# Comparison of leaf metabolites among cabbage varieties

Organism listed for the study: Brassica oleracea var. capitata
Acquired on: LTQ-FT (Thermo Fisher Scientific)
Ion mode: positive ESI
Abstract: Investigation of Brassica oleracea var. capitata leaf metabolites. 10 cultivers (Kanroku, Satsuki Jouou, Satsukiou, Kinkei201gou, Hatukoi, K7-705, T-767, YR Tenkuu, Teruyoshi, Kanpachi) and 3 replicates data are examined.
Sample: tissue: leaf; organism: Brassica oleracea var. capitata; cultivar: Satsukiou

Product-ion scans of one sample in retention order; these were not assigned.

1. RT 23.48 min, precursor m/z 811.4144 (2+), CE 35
>10%: 666.0837	680.0925	722.6762	736.6544	737.5319	788.3863	1164.5740	1165.5629 | <10%: 680.9736	727.9050	793.1814	794.0155	801.7842	995.5269	1065.4663	1066.4651	1166.6133	1221.5991	1222.5415

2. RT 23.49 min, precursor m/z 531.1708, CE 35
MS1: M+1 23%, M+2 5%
>10%: 175.0215	207.0595	351.0556	369.0176

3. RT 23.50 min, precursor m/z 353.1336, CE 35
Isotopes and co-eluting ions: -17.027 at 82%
>10%: 129.1190	147.1727	307.9483	335.3398	336.0977 | <10%: 130.1379	279.3473	288.8982	309.2238	317.3408	321.1152	324.9557	334.2115	337.1141

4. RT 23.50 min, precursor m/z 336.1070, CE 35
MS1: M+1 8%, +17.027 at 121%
>10%: 160.1028 | <10%: 161.1280

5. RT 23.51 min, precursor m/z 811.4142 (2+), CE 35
>10%: 666.1980	679.7546	680.5107	736.6769	737.5174	788.5047	1165.5250 | <10%: 308.3821	666.9728	723.1203	728.4228	787.7659	793.5338	801.8731	1065.5186	1066.6023	1164.5352	1166.5579	1221.5579	1222.6094

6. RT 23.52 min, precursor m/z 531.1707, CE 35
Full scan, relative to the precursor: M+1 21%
>10%: 175.1038	207.1173	351.1297	369.0610

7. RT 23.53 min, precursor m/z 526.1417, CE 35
>10%: 367.0684 | <10%: 221.0772	238.0905

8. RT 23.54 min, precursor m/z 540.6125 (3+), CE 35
>10%: 408.7924	453.9012	491.4589	736.7575 | <10%: 178.2481	393.5126	396.0402	456.4694	462.0662	484.3830	494.2390	508.5027	512.6588	520.0435	582.8666	625.8058	626.6796	668.3502	723.0203	730.2903	737.4299	1136.7844

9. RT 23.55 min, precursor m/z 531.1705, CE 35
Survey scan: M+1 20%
>10%: 175.0372	207.1379	351.0648	368.9987

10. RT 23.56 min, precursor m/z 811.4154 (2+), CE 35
>10%: 680.1205	722.7028	736.7084	737.5273	787.9792	788.6585	1164.5897	1165.6388 | <10%: 665.8508	666.5471	680.9388	727.7390	793.2496	794.1323	801.8923	994.4646	1065.5848	1066.5173	1166.5718	1221.6105	1222.5308

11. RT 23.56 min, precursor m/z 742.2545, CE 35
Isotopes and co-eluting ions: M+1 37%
>10%: 368.9959	500.9097	531.0609	579.4005	580.1523	612.2120	625.3762	692.7789	706.5068	724.5396 | <10%: 207.0103	274.0726	352.6865	482.1251	529.8976	607.1695	609.5152	610.7978	644.5307	661.3930	682.7216	693.3969

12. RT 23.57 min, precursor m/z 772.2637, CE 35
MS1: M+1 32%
>10%: 351.2088	369.0363	530.9239 | <10%: 480.4651	659.6854	705.0403	727.3885

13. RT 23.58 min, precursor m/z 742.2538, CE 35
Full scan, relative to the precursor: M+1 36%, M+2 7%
>10%: 338.8068	368.8954	386.2224	439.4838	441.2619	450.3055	482.4431	484.2823	500.8806	530.9755	565.3795	567.2496	577.3564	579.4802	580.3777	643.1309	698.4802	712.7354	720.2156	724.1479 | <10%: 578.6743	606.2900

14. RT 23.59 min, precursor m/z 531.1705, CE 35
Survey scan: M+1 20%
>10%: 175.0723	207.1159	351.1392	369.0543 | <10%: 291.2285

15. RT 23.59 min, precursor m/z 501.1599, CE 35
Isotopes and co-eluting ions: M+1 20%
>10%: 177.0887	321.1352	339.0185

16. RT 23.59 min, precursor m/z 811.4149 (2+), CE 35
>10%: 680.1491	722.6555	736.6384	737.5367	788.2335	1164.5464	1165.5659 | <10%: 665.8157	666.5535	681.0681	723.5682	727.7358	789.0596	793.5484	802.2498	994.3082	1065.5470	1066.5210	1166.5779	1221.6171	1222.5995

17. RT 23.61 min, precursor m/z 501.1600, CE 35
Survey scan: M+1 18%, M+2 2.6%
>10%: 177.0516	321.0195	339.0032 | <10%: 145.1028

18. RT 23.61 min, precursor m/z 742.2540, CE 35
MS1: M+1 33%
>10%: 321.3171	338.9399	369.1938	449.1928	450.3892	500.4220	501.0550	531.0330	533.1790	562.3221	578.1996	579.3741	580.5480	607.3846	665.9894	692.1908	693.4612	701.3616	723.6637	724.4118	727.7464	730.7361

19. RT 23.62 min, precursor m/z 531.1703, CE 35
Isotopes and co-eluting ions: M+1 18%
>10%: 175.0840	207.1717	351.1877	369.0012 | <10%: 291.1357	513.3301

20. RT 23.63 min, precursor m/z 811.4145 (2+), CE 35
>10%: 680.0957	722.7667	736.6107	737.4555	788.0809	1164.5574 | <10%: 665.7890	666.5035	680.9503	727.8196	789.0251	793.2576	794.1119	801.7222	994.4727	1065.4700	1066.5260	1165.5900	1166.5985	1221.5776	1222.6545

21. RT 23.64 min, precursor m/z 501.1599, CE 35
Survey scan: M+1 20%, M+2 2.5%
>10%: 177.0954	321.1016	339.0385 | <10%: 145.1432	338.3970

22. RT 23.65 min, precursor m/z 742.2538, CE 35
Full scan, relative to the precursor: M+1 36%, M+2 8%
>10%: 338.9991	450.5337	500.9436	561.4084	578.6955	579.4669	692.6925	693.4469	724.2607 | <10%: 421.4307	433.2950	448.1063	498.1332	531.0715	537.9682	580.4272	590.2862	606.2653	607.4349	625.3442	627.4565	649.8090

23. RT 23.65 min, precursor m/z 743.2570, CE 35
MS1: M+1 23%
>10%: 593.1992	607.2856	608.3237	646.2649	646.8965	655.9683	684.4299	693.4657	694.1121	725.0356	728.0477 | <10%: 297.3410	378.9534	501.8416	581.1960	658.4577	680.6875	685.1229	722.5433

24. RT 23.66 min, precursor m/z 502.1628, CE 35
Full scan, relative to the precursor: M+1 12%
>10%: 177.0357	178.1653	321.0105	322.1422	339.0300	340.1236

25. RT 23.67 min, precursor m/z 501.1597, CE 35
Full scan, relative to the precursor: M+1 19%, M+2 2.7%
>10%: 177.0925	321.1278	339.0431 | <10%: 145.1371

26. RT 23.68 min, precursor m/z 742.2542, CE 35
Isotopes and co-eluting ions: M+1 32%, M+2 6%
>10%: 338.7315	501.0321	579.4689	625.2935	707.3159 | <10%: 321.0840	339.3420	375.2200	415.4483	522.4647	564.1965	599.3383	643.5307	655.2430	655.9721	660.0255	663.6456	684.9966	696.4547	698.3983	717.0572	724.4985

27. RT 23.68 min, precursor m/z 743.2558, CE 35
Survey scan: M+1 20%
>10%: 607.4062	609.3022	646.5648	656.1649	684.6999	693.4030	694.1961	728.1411	731.0173 | <10%: 248.0186	326.1656	329.3670	469.0252	501.1454	502.2197	581.4612	610.0335	626.3536	657.3187	666.3477	724.3996	725.3340

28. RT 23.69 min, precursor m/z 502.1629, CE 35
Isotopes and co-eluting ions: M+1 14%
>10%: 177.0824	178.1731	321.1144	322.0706	339.1490	340.1165 | <10%: 145.0881

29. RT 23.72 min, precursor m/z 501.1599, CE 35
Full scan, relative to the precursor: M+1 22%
>10%: 177.1057	321.0675	338.9802 | <10%: 145.1045

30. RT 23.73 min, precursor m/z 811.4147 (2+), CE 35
>10%: 680.0662	722.7197	736.5982	737.4282	788.1293	1164.5815 | <10%: 665.8377	666.5582	680.9948	788.9787	793.4973	801.7082	994.3968	1065.5164	1066.5210	1165.5712	1166.6863	1221.5259	1222.5424

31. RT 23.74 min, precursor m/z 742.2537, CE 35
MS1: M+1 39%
>10%: 279.2113	339.2679	350.2968	441.6669	501.0986	559.4843	570.4456	577.3406	579.5842	600.0862	606.2296	607.3292	652.0416	655.5319	661.2553	675.9037	685.1434	693.4294	706.3427	718.2828	724.1478	728.0071

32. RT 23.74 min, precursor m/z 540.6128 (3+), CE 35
>10%: 293.9705	336.3135	340.9407	369.4413	413.3553	415.1066	453.7004	459.2800	504.9800	523.4741	736.3596 | <10%: 202.5188	328.2118	366.9399	389.5962	419.4099	482.2878	512.6263	522.4732	750.5497	770.8384	897.0095

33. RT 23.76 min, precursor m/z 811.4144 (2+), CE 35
>10%: 666.1361	680.0938	723.0059	736.6062	737.4875	788.1262	1164.6023	1165.6443 | <10%: 680.9595	722.3549	727.7495	788.9136	793.1859	793.9999	802.3002	994.4300	1065.4972	1066.5480	1221.6091	1222.6556

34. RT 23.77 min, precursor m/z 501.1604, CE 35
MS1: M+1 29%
>10%: 177.0601	321.0837	339.0053 | <10%: 145.0780

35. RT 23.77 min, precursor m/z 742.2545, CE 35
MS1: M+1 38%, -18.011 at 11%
>10%: 395.3541	404.2169	457.0289	475.2744	501.1913	520.3174	531.1802	561.4607	578.5567	579.7047	587.6812	598.9024	612.5438	625.0677	655.3410	660.8156	692.5956	693.4034	698.3775	714.8870	723.7819	727.8983

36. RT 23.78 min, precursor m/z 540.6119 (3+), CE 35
>10%: 227.2477	301.2222	310.0700	330.4462	334.9664	346.0709	360.0670	396.2181	439.7816	443.2731	460.9545	484.3737	487.1299	496.1298	497.4370	505.1852	513.0706	517.3163	523.6266	622.3035	748.4492	808.7133

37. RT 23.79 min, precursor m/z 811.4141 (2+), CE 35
>10%: 666.1935	679.8291	680.4876	723.0704	736.3664	737.0045	788.2467	1164.5510	1165.6370 | <10%: 666.8961	722.3491	727.7955	789.0582	793.2025	793.9710	801.7780	994.3536	1065.5607	1066.5093	1166.6318	1221.6531	1222.7051

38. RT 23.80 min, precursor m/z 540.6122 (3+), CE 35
>10%: 198.3066	226.1412	260.3697	289.9288	335.6744	347.8151	375.4471	430.0158	431.9750	445.3959	469.2141	479.6209	487.5291	491.3524	497.3867	510.4925	512.3152	513.3691	526.1379	557.4365	728.7307	736.2613

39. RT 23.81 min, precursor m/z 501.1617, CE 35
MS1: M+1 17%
>10%: 177.1622	320.9839	339.0261 | <10%: 145.1137

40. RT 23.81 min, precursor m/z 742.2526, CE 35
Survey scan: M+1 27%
>10%: 335.3406	339.1425	395.1300	500.9059	579.4324	580.3317	592.3372	596.2052	625.0096	642.4256	646.2409	651.8986	655.7039	682.3126	696.2617	711.6650	715.3422	715.9467	724.3931 | <10%: 601.9955	652.6500	723.5649

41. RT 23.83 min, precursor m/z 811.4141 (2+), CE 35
>10%: 679.7994	680.5953	722.7866	736.6357	737.5422	788.1497	1164.5944	1165.5579 | <10%: 665.8791	666.6096	728.0547	793.1462	794.0215	801.7296	994.3730	995.4688	1065.4666	1066.5828	1166.7468	1221.5967	1222.6443

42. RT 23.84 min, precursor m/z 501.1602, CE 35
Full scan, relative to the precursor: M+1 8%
>10%: 177.1770	321.0392	338.9661 | <10%: 145.0878

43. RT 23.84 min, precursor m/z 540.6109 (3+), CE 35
>10%: 256.3813	345.0927	353.8395	366.4343	375.0088	378.2363	381.3428	403.6265	441.2031	459.7870	498.0259	509.6926	523.7452	529.3583	736.4911	790.7840	827.9872	923.4699 | <10%: 277.2236	338.9918	468.4818	808.3189

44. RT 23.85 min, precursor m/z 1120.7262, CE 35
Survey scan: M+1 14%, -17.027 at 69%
>10%: 586.7816	715.5724	731.4824	756.5432	765.6865	778.4502	798.6077	810.4933	835.4833	878.0088	890.0649	898.0402	958.5160	973.7533	990.0831	1007.6379	1010.4487	1093.0382	1093.7400	1106.7162 | <10%: 610.6055	897.3671

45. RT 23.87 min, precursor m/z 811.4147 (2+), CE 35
>10%: 666.1520	679.7923	680.4818	722.5764	736.3600	737.0590	787.8012	788.5528	793.1801	1065.4886	1164.5465	1165.5862	1221.5924 | <10%: 308.2498	727.6309	793.9916	801.7884	994.3647	995.4935	1066.4556	1166.6042	1222.5939

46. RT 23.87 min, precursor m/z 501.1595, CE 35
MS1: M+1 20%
>10%: 177.0854	321.0571	339.0338 | <10%: 145.1215

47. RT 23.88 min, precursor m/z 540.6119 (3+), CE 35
>10%: 491.3460	736.3699	736.9725 | <10%: 184.1209	273.5626	324.7243	492.3699	494.3648	509.5881	522.1132	523.2680	525.2852	574.1091	750.0296	808.8969

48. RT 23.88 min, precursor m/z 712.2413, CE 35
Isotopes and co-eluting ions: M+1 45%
>10%: 316.2412	338.7874	351.3398	500.5331	501.1491	522.7261	540.0712	548.0903	548.9326	550.4481	568.1438	576.1104	581.2601	596.2897	598.6069	599.5863	613.2809	621.8570	638.0177	641.0781	689.8539	694.1675

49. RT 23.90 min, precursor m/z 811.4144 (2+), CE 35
>10%: 666.1548	679.7800	680.5285	722.6658	736.6183	737.4720	788.3481	1164.5386	1165.6034 | <10%: 308.2506	727.7650	793.1055	793.9645	801.9003	994.5286	1065.4733	1066.5344	1166.6051	1221.5918	1222.6141

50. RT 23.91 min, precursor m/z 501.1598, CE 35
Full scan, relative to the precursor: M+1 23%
>10%: 177.0870	321.1018	339.0038 | <10%: 145.1328

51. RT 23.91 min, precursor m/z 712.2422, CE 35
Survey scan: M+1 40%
>10%: 318.1583	321.0816	395.0513	476.5100	500.9567	525.4129	543.5215	581.4511	582.1768	599.5988	613.3178	614.6132	638.2064	648.5237	695.3532 | <10%: 550.4493	570.5880	596.1328	624.0074	630.7316	631.5077	637.3240

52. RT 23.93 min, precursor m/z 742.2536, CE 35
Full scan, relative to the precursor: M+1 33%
>10%: 339.0042	480.2047	500.9251	606.4340	607.2591	646.3400	655.5192	683.8901	693.1356	724.0748	724.7646 | <10%: 317.0633	506.7724	530.4976	547.3447	565.9010	594.4665	600.4742	636.3722	644.4825	665.8034	695.3747

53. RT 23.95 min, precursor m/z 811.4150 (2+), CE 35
>10%: 666.1855	679.8093	680.4498	722.6903	736.6579	737.5094	788.1808	1164.5801	1165.5800 | <10%: 723.6060	727.7971	788.9543	793.1304	793.8939	801.8082	1065.4977	1066.5311	1166.6157	1221.5442	1222.5990

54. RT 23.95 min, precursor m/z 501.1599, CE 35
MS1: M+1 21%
>10%: 177.1658	321.0222	339.0396

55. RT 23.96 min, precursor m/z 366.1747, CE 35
>10%: 209.0952	231.0488	248.7773	269.1013	295.1815	312.9814	330.9147 | <10%: 127.0938	151.1208	227.1791	266.0527

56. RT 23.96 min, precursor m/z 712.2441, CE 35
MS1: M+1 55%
>10%: 317.2419	330.3720	371.1722	467.4449	500.8765	524.8586	550.2560	581.4487	589.8773	599.6187	600.5362	623.7052	638.0187	641.4402	655.3824	683.0683	694.3931 | <10%: 389.0576	561.4055	584.2481	693.4628	698.6277

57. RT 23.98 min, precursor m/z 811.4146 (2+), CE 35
>10%: 666.1533	680.1110	680.9556	722.6122	736.6144	737.4764	788.1763	1164.4943	1165.5657 | <10%: 308.1725	723.4490	727.7296	728.6395	789.1235	793.6716	794.4167	801.7549	1065.4813	1066.4926	1166.5205	1221.5962	1222.7705

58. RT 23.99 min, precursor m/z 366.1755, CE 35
>10%: 209.1139	231.0640	248.9563	269.2305	295.1788	313.0406	331.0630 | <10%: 127.0296	248.0565	266.0551	348.2138

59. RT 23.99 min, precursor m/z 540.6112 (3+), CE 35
>10%: 193.2143	249.4073	361.8997	373.9993	396.3661	408.2081	440.1276	461.8055	469.4408	478.2144	481.0230	481.9011	497.4750	498.3741	506.0444	519.6658	522.2330	523.2958	623.2087	672.1916	736.3159	808.9287

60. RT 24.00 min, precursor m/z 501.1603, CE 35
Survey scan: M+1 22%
>10%: 177.1404	321.0558	338.9526 | <10%: 145.0482	195.0521	261.2998	463.5403	483.3342

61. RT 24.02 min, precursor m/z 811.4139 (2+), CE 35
>10%: 666.1180	680.1124	680.9954	722.6650	736.4188	737.0662	788.1288	1065.5820	1164.5562	1165.5557 | <10%: 308.3363	666.9589	727.3755	728.1935	793.2145	793.9914	801.7321	994.4731	1066.5155	1166.6385	1221.5859	1222.5430

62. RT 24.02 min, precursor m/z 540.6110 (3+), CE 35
>10%: 402.1359	474.7376	496.9694	497.5923	504.8559	509.4941	679.9603	736.2870 | <10%: 243.2355	326.9720	345.6365	360.1506	425.3030	464.3151	468.8770	505.5703	513.2880	523.1681	703.7360

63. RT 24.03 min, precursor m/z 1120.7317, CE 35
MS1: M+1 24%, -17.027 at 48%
>10%: 668.3882	744.4625	778.2689	784.6377	811.2375	878.2275	890.2959	948.6123	958.5248	976.8167	989.8843	990.9061	1007.6586	1063.9203	1093.6721 | <10%: 654.3248	790.0834	920.3093	963.3699
